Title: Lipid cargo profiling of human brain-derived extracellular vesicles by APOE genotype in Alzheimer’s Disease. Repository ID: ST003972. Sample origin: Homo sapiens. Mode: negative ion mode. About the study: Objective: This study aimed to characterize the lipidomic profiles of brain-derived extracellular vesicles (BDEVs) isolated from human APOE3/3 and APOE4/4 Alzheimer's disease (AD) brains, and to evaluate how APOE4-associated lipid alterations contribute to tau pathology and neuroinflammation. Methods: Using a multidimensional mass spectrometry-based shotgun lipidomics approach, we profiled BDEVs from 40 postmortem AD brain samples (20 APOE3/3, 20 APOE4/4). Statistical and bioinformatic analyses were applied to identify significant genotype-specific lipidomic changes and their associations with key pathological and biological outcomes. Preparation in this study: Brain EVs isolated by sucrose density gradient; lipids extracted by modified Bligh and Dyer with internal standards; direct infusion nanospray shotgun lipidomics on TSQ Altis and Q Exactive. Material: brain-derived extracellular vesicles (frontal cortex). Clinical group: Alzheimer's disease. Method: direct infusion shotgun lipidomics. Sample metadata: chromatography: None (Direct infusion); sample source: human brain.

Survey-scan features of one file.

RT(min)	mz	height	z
3.31	892.933	1.0e5	-
3.31	655.509	1.0e5	-
3.31	887.614	9.5e4	-
3.32	770.531	3.4e5	-
3.32	812.548	3.3e5	-
3.32	839.566	2.8e5	-
3.32	792.534	2.2e5	1
3.32	816.534	1.5e5	1
3.32	909.552	1.5e5	-
3.32	792.939	1.4e5	-
3.32	842.936	1.2e5	-
3.32	776.563	1.1e5	-
3.32	744.558	9.7e4	1
3.32	820.515	9.6e4	-
3.32	889.674	9.6e4	-
3.33	725.496	1.8e5	-
3.33	775.534	1.2e5	-
3.41	784.552	5.5e5	-
3.41	814.563	4.6e5	1
3.41	597.431	2.6e5	1
3.41	559.954	2.5e5	-
3.41	938.836	2.0e5	-
3.41	836.583	2.0e5	-
3.41	726.504	1.8e5	2
3.41	724.488	1.6e5	-
3.41	825.934	1.5e5	-
3.41	712.488	1.3e5	2
3.41	787.571	9.9e4	-
3.41	581.436	9.6e4	1
3.42	849.550	2.4e5	1
3.42	972.838	2.2e5	1
3.42	806.535	1.4e5	-
3.42	699.499	1.4e5	-
3.42	576.956	1.4e5	-
3.42	970.943	1.3e5	-
3.42	582.285	1.3e5	-
3.42	771.520	1.1e5	-
3.42	708.439	1.1e5	-
3.42	870.949	1.0e5	-
3.42	791.560	1.0e5	-
3.44	790.539	1.0e5	-
3.50	684.609	1.1e5	-
3.53	790.539	9.8e4	-
3.71	892.621	3.6e5	1
3.71	903.645	3.6e5	1
3.71	629.493	1.8e5	-
3.71	840.579	1.7e5	-
3.71	679.509	1.6e5	-
3.71	886.610	1.5e5	-
3.71	806.549	1.2e5	-
3.71	842.595	1.2e5	-
3.71	699.291	9.8e4	-
3.72	768.534	1.0e6	-
3.72	844.646	5.6e5	-
3.72	726.546	3.2e5	-
3.72	683.596	2.9e5	-
3.72	820.566	2.5e5	-
3.72	848.640	1.8e5	-
3.72	849.645	1.7e5	1
3.72	599.502	1.6e5	-
3.72	793.602	1.4e5	-
3.72	794.549	2.5e6	-
3.72	565.440	1.4e6	1
3.72	737.539	2.1e5	-
3.72	864.653	1.6e5	-
3.72	673.483	1.5e5	-
3.72	725.998	1.4e5	-
3.72	933.656	1.4e5	-
3.72	813.551	1.4e5	-
3.72	771.535	1.2e5	-
3.72	727.510	1.1e5	-
3.73	701.514	4.0e5	-
3.73	908.644	1.5e5	-
3.73	762.523	1.3e5	-
3.73	874.656	1.1e5	-
3.73	879.610	9.7e4	-
3.73	877.630	9.6e4	-
3.90	840.579	1.7e5	-
3.90	904.658	1.7e5	-
3.90	771.520	1.5e5	-
3.90	933.656	1.2e5	-
3.90	806.549	9.6e4	-
3.92	659.552	1.0e5	-
3.92	728.563	9.7e4	-
3.93	774.546	9.5e4	-
